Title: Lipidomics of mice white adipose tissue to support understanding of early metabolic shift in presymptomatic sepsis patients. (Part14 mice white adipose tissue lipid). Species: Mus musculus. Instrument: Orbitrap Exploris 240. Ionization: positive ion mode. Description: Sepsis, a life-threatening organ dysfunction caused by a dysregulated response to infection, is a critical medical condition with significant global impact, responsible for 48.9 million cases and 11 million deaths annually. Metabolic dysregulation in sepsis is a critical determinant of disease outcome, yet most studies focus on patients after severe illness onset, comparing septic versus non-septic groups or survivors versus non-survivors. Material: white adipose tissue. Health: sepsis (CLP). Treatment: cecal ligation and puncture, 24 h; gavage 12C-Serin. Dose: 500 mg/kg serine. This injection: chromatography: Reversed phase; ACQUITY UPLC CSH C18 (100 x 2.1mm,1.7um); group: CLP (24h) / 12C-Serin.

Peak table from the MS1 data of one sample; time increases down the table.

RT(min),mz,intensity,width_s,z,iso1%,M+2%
16.26,945.728,1.4e6,5,1,60,-
16.26,813.693,6.2e5,3,-,-,-
16.26,512.415,3.3e5,11,-,-,-
16.27,839.710,3.7e6,5,1,56,17
16.27,876.801,2.3e6,5,1,56,-
16.27,1100.312,1.8e6,3,-,-,-
16.27,936.288,7.1e5,3,2,136,-
16.27,295.957,3.8e5,9,-,-,-
16.27,758.223,2.8e5,5,-,-,-
16.28,855.684,1.4e6,5,1,62,23
16.29,881.700,4.0e6,5,1,64,26
16.31,950.817,1.4e6,8,1,74,-
16.31,1006.879,4.5e5,5,1,75,36
16.31,955.774,4.2e5,5,-,-,-
16.33,968.863,2.3e6,4,1,59,-
16.33,917.758,1.6e6,4,1,63,17
16.33,933.731,8.8e5,4,1,66,32
16.33,971.747,2.8e5,5,1,62,-
16.35,288.922,4.8e5,9,-,-,-
16.35,721.579,3.2e5,9,-,-,-
16.35,1324.858,2.8e5,3,2,127,-
16.36,896.770,5.9e5,3,-,-,-
16.36,738.550,5.4e5,11,-,-,-
16.36,870.754,4.3e5,3,-,-,-
16.37,1137.320,1.3e6,4,2,192,-
16.38,843.683,1.6e6,3,1,44,-
16.39,974.296,1.4e6,3,2,102,-
16.39,829.798,6.7e5,3,1,53,-
16.39,700.596,6.1e5,3,-,-,-
16.39,445.120,3.4e5,7,-,-,-
16.40,796.738,2.5e6,5,1,55,-
16.42,575.504,1.9e6,5,-,-,-
16.43,203.086,3.7e6,5,-,-,-
16.43,941.828,2.6e6,5,-,-,-
16.43,218.700,1.7e6,5,-,-,-
16.43,946.871,1.7e6,4,-,-,-
16.43,577.519,1.6e6,4,-,-,-
16.43,603.534,1.6e6,5,-,-,-
16.43,576.507,1.4e6,4,-,-,-
16.43,218.950,1.3e6,5,-,-,-
16.43,300.145,9.3e5,37,-,-,-
16.45,225.204,1.7e6,5,-,-,-
16.45,225.454,1.2e6,5,-,-,-
16.45,218.693,1.2e6,5,-,-,-
16.45,948.733,1.1e6,6,-,-,-
16.45,389.397,9.9e5,82,-,-,-
16.45,628.193,9.3e5,5,-,-,-
16.46,970.877,3.4e6,5,1,87,-
16.46,601.519,3.4e6,4,1,53,-
16.46,663.453,1.3e6,8,-,-,-
16.46,227.452,9.9e5,5,-,-,-
16.46,371.101,8.1e5,66,-,-,-
16.46,554.175,7.4e5,4,-,-,-
16.49,968.865,2.3e6,5,1,81,-
16.49,1174.828,1.5e6,3,2,169,-
16.50,931.774,2.7e6,4,1,69,23
16.50,954.847,2.5e6,4,1,60,-
16.50,947.746,1.3e6,4,-,-,-
16.50,952.833,8.3e5,7,-,-,-
16.50,610.541,6.9e5,3,-,-,-
16.50,636.555,5.9e5,2,-,-,-
16.50,634.539,5.5e5,2,-,-,-
16.51,1010.807,8.5e5,3,2,117,-
16.54,892.832,2.5e6,5,1,52,20
16.54,841.726,1.7e6,5,1,57,17
16.54,810.754,9.3e5,8,-,-,-
16.54,857.700,6.7e5,5,1,61,24
16.54,866.817,5.3e5,7,1,53,-
16.54,756.690,4.0e5,180,-,-,-
16.56,919.852,3.7e6,5,1,36,8
16.56,883.715,2.1e6,5,1,55,25
16.56,815.711,3.1e5,5,1,69,-
16.58,909.731,2.7e6,6,1,61,28
16.58,1211.840,1.3e6,3,2,174,-
16.58,1211.339,4.5e5,3,-,-,-
16.59,970.880,2.6e6,5,1,69,-
16.59,919.773,2.1e6,5,1,63,21
16.59,935.746,1.2e6,5,1,67,25
16.59,288.922,5.0e5,11,-,-,-
16.61,226.951,3.2e5,10,-,-,-
16.62,1047.817,4.7e5,3,2,148,-
16.62,721.579,3.3e5,10,-,-,-
16.67,1248.850,7.7e5,3,2,199,-
16.68,871.716,1.8e6,5,1,61,37
16.68,528.411,3.7e5,10,-,-,-
16.68,614.484,3.6e5,15,-,-,-
16.68,445.120,3.3e5,21,-,-,-
16.69,577.519,1.1e6,3,1,56,-
16.69,866.819,5.0e5,5,-,-,-
16.69,703.214,4.9e5,5,-,-,-
16.69,899.789,4.4e5,5,-,-,-
16.69,629.195,3.8e5,6,-,-,-
16.69,512.416,3.7e5,33,-,-,-
16.69,219.454,3.5e5,3,-,-,-
16.69,368.425,3.4e5,23,-,-,-
16.69,851.253,3.2e5,7,-,-,-
16.69,684.202,3.1e5,8,-,-,-
16.70,917.829,1.7e6,5,-,-,-
16.70,772.685,1.7e6,249,-,-,-
16.70,603.534,1.2e6,4,1,36,-
16.70,877.895,1.0e6,4,-,-,-
16.70,219.203,6.4e5,4,-,-,-
16.70,965.727,6.1e5,5,-,-,-
16.70,939.713,5.6e5,4,-,-,-
16.70,225.707,4.8e5,4,-,-,-
16.70,227.449,4.8e5,3,-,-,-
16.70,781.583,4.5e5,6,-,-,-
16.70,526.432,4.3e5,175,-,-,-
16.70,438.379,3.9e5,23,-,-,-
16.70,468.389,3.8e5,33,-,-,-
16.70,225.701,3.4e5,5,-,-,-
16.70,225.958,3.3e5,5,-,-,-
16.70,818.593,3.0e5,6,-,-,-
16.71,824.771,3.8e6,5,1,59,19
16.71,972.894,2.1e6,4,1,52,20
16.71,975.759,1.1e6,5,1,56,-
16.71,966.734,8.3e5,5,1,36,-
16.71,992.746,5.3e5,5,1,78,-
16.71,572.437,4.9e5,5,-,-,-
16.71,720.875,3.8e5,7,-,-,-
16.71,556.442,3.1e5,18,-,-,-
16.72,970.880,3.0e6,5,1,66,-
16.72,203.086,1.2e6,5,-,-,-
16.72,242.121,3.6e5,66,-,-,-
16.72,701.600,3.0e5,7,-,-,-
16.73,933.790,3.1e6,5,1,67,22
16.73,956.862,2.4e6,5,1,53,-
16.73,954.849,1.5e6,5,1,82,-
16.73,949.755,1.4e6,7,1,79,23
16.73,1085.827,6.4e5,2,-,-,-
16.73,570.458,3.7e5,40,-,-,-
16.74,1010.911,3.1e5,3,1,91,-
16.76,1285.860,5.3e5,3,2,176,-
16.83,890.817,3.5e6,5,1,64,-
16.83,896.774,3.2e6,3,1,54,-
16.83,916.832,2.7e6,5,1,61,-
16.83,848.770,1.9e6,3,1,58,-
16.83,895.772,1.6e6,5,-,-,-
16.83,870.758,1.5e6,3,1,51,-
16.83,956.863,1.5e6,3,1,61,-
16.83,846.755,1.3e6,3,-,-,-
16.83,864.801,1.3e6,7,1,60,-
16.83,954.848,1.2e6,3,1,66,-
16.83,926.816,1.1e6,3,-,-,-
16.83,973.899,8.0e5,6,1,34,13
16.83,911.747,7.8e5,5,1,59,25
16.83,634.541,6.7e5,3,-,-,-
16.83,942.845,6.4e5,3,1,71,-
16.83,869.757,6.2e5,6,-,-,-
16.83,879.741,5.1e5,3,1,54,-
16.83,905.757,5.0e5,3,1,55,-
16.83,844.742,4.9e5,3,-,-,-
16.83,838.785,4.4e5,8,1,54,19
16.83,877.727,3.4e5,3,-,-,-
16.83,610.541,3.3e5,3,-,-,-
16.83,885.731,2.9e5,5,1,55,26
16.83,1121.836,2.8e5,3,2,133,-
16.85,921.788,1.0e6,5,1,78,27
16.85,937.762,5.5e5,5,1,66,23
16.86,860.808,3.0e5,4,1,59,-
16.91,872.770,3.5e6,3,1,58,-
16.91,902.815,2.8e6,3,1,49,-
16.91,896.771,1.5e6,3,-,-,-
16.91,928.832,1.3e6,3,1,62,-
16.91,848.770,1.2e6,3,1,55,-
16.91,954.847,8.9e5,3,1,64,-
16.91,846.754,8.3e5,3,-,-,-
16.91,870.755,8.2e5,3,-,-,-
16.91,634.541,6.0e5,3,-,-,-
16.91,879.741,4.2e5,3,-,-,-
16.91,903.741,3.6e5,3,-,-,-
16.91,905.756,3.6e5,2,-,-,-
16.91,877.725,3.0e5,3,-,-,-
16.96,986.911,2.9e6,5,1,72,30
16.96,935.804,2.3e6,5,1,65,24
16.96,972.896,1.1e6,5,1,69,41
16.96,951.778,1.1e6,5,1,73,28
16.97,934.879,3.3e6,4,1,61,21
16.97,946.880,2.5e6,5,1,66,25
16.97,883.773,2.4e6,4,1,55,18
16.97,925.762,2.4e6,5,1,62,30
16.97,920.865,1.1e6,4,1,62,26
16.97,899.745,9.1e5,4,1,63,25
16.97,908.863,8.3e5,4,1,57,13
16.97,1012.927,4.3e5,5,1,82,41
16.98,852.801,1.1e6,4,1,55,15
16.98,956.864,1.1e6,4,1,72,-
16.98,857.757,4.9e5,5,1,61,20
16.98,961.823,3.3e5,4,1,63,-
17.09,848.771,4.1e6,3,1,53,-
17.09,928.833,3.9e6,3,1,62,-
17.09,930.848,3.8e6,3,1,62,-
17.09,956.864,3.1e6,3,-,-,-
17.09,846.756,2.9e6,3,-,-,-
17.09,954.849,2.5e6,3,-,-,-
17.09,926.817,2.2e6,3,-,-,-
17.09,871.762,1.6e6,3,-,-,-
17.09,958.878,1.6e6,3,-,-,-
17.09,634.542,1.3e6,3,-,-,-
17.09,924.804,1.0e6,3,-,-,-
17.09,905.757,9.3e5,3,-,-,-
17.09,918.846,9.3e5,3,1,57,-
17.09,879.741,9.2e5,3,-,-,-
17.09,903.743,8.3e5,4,-,-,-
17.09,944.863,7.5e5,3,1,54,-
17.09,776.233,6.7e5,3,-,-,-
17.09,636.557,6.5e5,3,1,35,-
17.09,924.271,6.1e5,3,1,84,77
17.09,850.253,6.0e5,3,1,86,71
17.09,702.214,5.9e5,52,-,-,-
17.09,877.726,5.9e5,5,-,-,-
17.09,998.289,5.0e5,3,1,91,98
17.09,610.541,4.9e5,3,-,-,-
17.09,1072.306,4.4e5,3,1,92,90
17.09,881.756,4.1e5,4,-,-,-
17.09,778.233,3.7e5,3,-,-,-
17.09,923.801,3.7e5,3,-,-,-
17.09,892.829,3.2e5,5,1,58,-
17.09,1146.328,3.1e5,3,1,105,100
17.22,988.927,3.2e5,5,1,65,27
17.23,885.789,3.6e5,5,-,-,-
17.24,880.833,6.7e5,5,1,61,20
17.24,936.896,4.5e5,5,1,62,23
17.28,958.878,3.5e6,3,1,49,-
17.28,634.542,1.8e6,3,-,-,-
17.28,636.557,8.6e5,3,1,48,-
17.28,984.895,7.1e5,3,-,-,-
17.28,610.541,6.6e5,3,-,-,-
17.28,998.289,5.8e5,3,1,93,87
17.28,850.252,5.7e5,3,-,-,-
17.28,924.270,5.6e5,3,-,-,-
17.28,925.272,5.4e5,3,1,81,44
17.28,810.603,5.3e5,3,1,48,-
17.28,1072.305,5.3e5,3,1,102,83
17.28,488.302,5.3e5,5,-,-,-
17.28,777.234,5.3e5,3,-,-,-
17.28,851.254,5.2e5,3,1,79,-
17.28,852.796,4.0e5,5,-,-,-
17.28,1146.328,3.9e5,3,1,104,106
17.28,722.528,3.2e5,253,-,-,-
17.28,1221.349,3.1e5,5,-,-,-
17.28,759.571,3.0e5,3,-,-,-
17.28,946.881,3.0e5,3,-,-,-
17.47,908.864,3.8e5,5,1,65,22
17.49,900.801,8.8e5,3,1,59,-
17.49,874.785,8.1e5,3,1,58,-
17.49,898.785,6.9e5,2,1,62,-
17.49,872.770,5.5e5,3,1,62,-
17.49,930.848,4.0e5,3,1,64,-
17.49,928.832,3.6e5,3,1,73,-
17.49,956.864,3.4e5,3,-,-,-
17.49,954.848,3.2e5,3,-,-,-
17.74,900.800,1.2e6,3,1,55,-
17.74,874.785,1.2e6,3,1,54,-
17.74,898.785,1.1e6,3,1,62,-
17.74,872.771,9.4e5,3,1,53,-
17.74,902.815,6.8e5,3,-,-,-
17.74,928.832,3.7e5,3,-,-,-
17.74,930.848,3.5e5,4,-,-,-
17.74,848.769,3.3e5,3,-,-,-
17.74,956.865,3.2e5,4,1,56,-
17.74,954.846,2.9e5,5,-,-,-
17.76,661.497,2.8e5,5,-,-,-
18.00,900.801,4.1e5,3,1,57,-
18.00,872.770,3.8e5,3,1,56,-
18.00,898.785,3.6e5,3,1,57,-
18.00,902.814,3.3e5,3,1,50,-
18.38,634.541,2.0e6,3,-,-,-
18.38,636.556,9.8e5,3,1,36,-
18.38,773.688,9.3e5,237,-,-,-
18.38,610.541,6.7e5,3,-,-,-
18.38,738.550,6.7e5,268,-,-,-
18.38,680.480,5.0e5,149,-,-,-
18.38,488.301,4.3e5,3,-,-,-
18.38,1072.302,3.7e5,3,1,93,78
18.38,850.251,3.6e5,3,-,-,-
18.38,638.571,3.5e5,5,-,-,-
18.38,924.270,3.4e5,3,1,88,102
18.38,710.395,3.2e5,115,1,43,-
18.38,473.377,3.2e5,129,-,-,-
18.38,1000.287,3.2e5,3,-,-,-
18.38,810.603,3.1e5,4,-,-,-
18.38,778.234,3.1e5,3,1,56,-
18.38,999.292,3.1e5,3,-,-,-
18.38,852.249,2.8e5,3,-,-,-
18.38,496.421,2.8e5,254,-,-,-
18.52,900.801,2.0e6,3,1,57,-
18.52,874.785,1.8e6,3,1,59,-
18.52,898.785,1.7e6,3,1,58,-
18.52,872.770,1.3e6,3,1,53,-
18.52,902.815,1.1e6,3,1,50,-
18.52,930.847,8.3e5,3,1,54,-
18.52,956.863,7.0e5,3,1,65,-
18.52,928.832,7.0e5,5,1,73,-
18.52,954.848,6.2e5,3,1,65,-
18.52,896.770,6.0e5,3,1,60,-
18.52,848.770,5.1e5,3,1,48,-
18.52,905.756,3.9e5,5,-,-,-
18.52,879.741,3.8e5,7,-,-,-
18.52,926.816,3.5e5,4,-,-,-
18.52,903.741,3.4e5,5,-,-,-
18.52,846.754,3.3e5,6,-,-,-
18.57,900.801,1.0e6,3,1,60,-
18.57,874.785,9.8e5,3,1,51,-
18.57,898.785,7.8e5,3,-,-,-
18.57,872.770,6.5e5,3,1,74,-
18.57,930.848,5.4e5,3,-,-,-
18.57,954.847,3.6e5,3,-,-,-
18.88,930.847,2.9e6,6,1,56,-
18.88,928.832,2.7e6,5,-,-,-
18.88,956.863,2.4e6,5,-,-,-
18.88,954.848,2.0e6,5,-,-,-
18.88,848.770,1.9e6,3,-,-,-
18.88,846.755,1.3e6,5,-,-,-
18.88,634.541,4.2e5,3,-,-,-
19.19,872.770,3.8e6,3,1,60,-
19.19,930.847,1.7e6,4,-,-,-
19.19,848.770,1.3e6,3,-,-,-
19.19,954.848,1.1e6,4,-,-,-
19.19,846.754,9.8e5,5,-,-,-
19.19,634.541,3.6e5,3,-,-,-
19.27,898.785,3.3e5,3,-,-,-
19.27,900.800,3.1e5,3,-,-,-
19.37,874.785,8.8e5,3,1,54,-
19.37,900.800,8.2e5,3,1,63,-
19.37,898.786,7.8e5,3,1,58,-
19.37,872.770,6.2e5,3,1,59,-
19.37,902.815,5.1e5,3,1,51,-
19.37,928.831,3.3e5,3,-,-,-
19.37,930.847,3.3e5,5,1,67,-
19.37,956.863,3.2e5,9,-,-,-
19.46,900.800,5.8e5,3,1,54,-
19.46,874.786,5.6e5,3,1,48,-
19.46,898.785,5.2e5,3,1,65,-
19.46,872.770,4.6e5,3,1,52,-
19.46,902.815,3.8e5,3,-,-,-
19.46,876.800,2.9e5,3,-,-,-
19.51,874.786,4.8e5,3,1,61,-
19.51,900.801,4.5e5,3,-,-,-
19.51,898.785,3.6e5,3,-,-,-
19.51,872.770,3.3e5,3,-,-,-
19.64,900.800,3.0e6,3,1,60,-
19.64,874.785,2.8e6,3,1,55,-
19.64,898.785,2.6e6,3,1,57,-
19.64,872.770,2.0e6,3,1,61,-
19.64,930.847,1.1e6,3,-,-,-
19.64,848.769,6.9e5,4,-,-,-
19.64,846.754,5.3e5,3,-,-,-
19.68,202.078,3.8e6,3,1,7,-
19.68,203.086,7.2e5,3,-,-,-
19.68,371.241,4.9e5,253,-,-,-
19.68,751.558,4.3e5,3,-,-,-
19.68,743.545,3.9e5,5,-,-,-
19.68,811.602,3.5e5,3,-,-,-
19.68,722.582,3.2e5,105,1,15,-
19.68,720.540,3.1e5,3,-,-,-
19.68,685.436,3.0e5,255,-,-,-
19.68,549.416,2.9e5,3,-,-,-
19.73,721.579,4.6e5,255,-,-,-
20.10,846.755,1.6e6,5,-,-,-
20.10,228.105,1.1e6,153,-,-,-
20.10,634.541,5.7e5,3,-,-,-
20.10,636.556,3.2e5,3,-,-,-
20.19,930.847,2.9e6,5,-,-,-
20.19,928.832,2.8e6,6,-,-,-
20.19,896.770,2.7e6,3,-,-,-
20.19,956.863,2.6e6,5,-,-,-
20.19,848.770,2.1e6,5,1,52,-
20.19,954.848,2.0e6,6,-,-,-
20.19,846.755,1.5e6,5,-,-,-
20.19,932.861,1.2e6,3,-,-,-
20.19,488.301,5.4e5,3,-,-,-
20.19,634.541,4.9e5,5,-,-,-
20.21,958.877,1.2e6,5,-,-,-
20.21,879.741,1.2e6,4,-,-,-
20.21,905.756,1.2e6,4,-,-,-
20.49,874.785,4.5e5,3,1,45,-
20.49,900.800,4.4e5,3,1,53,-
20.49,898.785,3.4e5,3,1,69,-
20.49,872.771,3.0e5,3,1,66,-
20.49,902.816,3.0e5,2,-,-,-
20.68,900.800,1.4e6,3,1,60,-
20.68,874.785,1.4e6,3,1,54,-
20.68,898.785,1.2e6,3,1,63,-
20.68,872.770,9.8e5,3,1,61,-
20.68,902.815,8.5e5,4,1,48,-
20.68,954.847,5.3e5,7,-,-,-
20.68,513.843,5.2e5,6,-,-,-
20.68,848.769,3.2e5,5,1,56,-
20.80,900.801,4.9e5,3,1,63,-
20.80,874.786,4.7e5,3,1,55,-
20.80,898.785,3.5e5,3,1,52,-
20.80,872.770,3.2e5,3,1,54,-
20.96,216.923,3.4e5,166,-,-,-
20.98,304.300,3.5e5,158,1,23,-
20.99,360.363,1.6e6,409,-,-,-
20.99,295.957,6.5e5,30,1,8,-
20.99,217.105,3.3e5,19,-,-,-
21.02,497.480,7.5e5,3,2,67,-
21.02,362.926,4.4e5,7,-,-,-
21.02,498.901,3.8e5,5,-,-,-
21.02,408.919,3.3e5,6,1,18,-
21.03,226.951,1.3e6,8,-,-,-
21.03,430.914,6.3e5,7,-,-,-
21.03,272.944,5.3e5,7,1,21,13
21.03,395.411,5.1e5,4,1,18,-
21.03,331.989,4.1e5,3,3,49,-
21.03,566.889,3.3e5,5,-,-,-
21.04,288.922,8.5e5,12,1,4,-
21.04,424.897,3.0e5,9,-,-,-
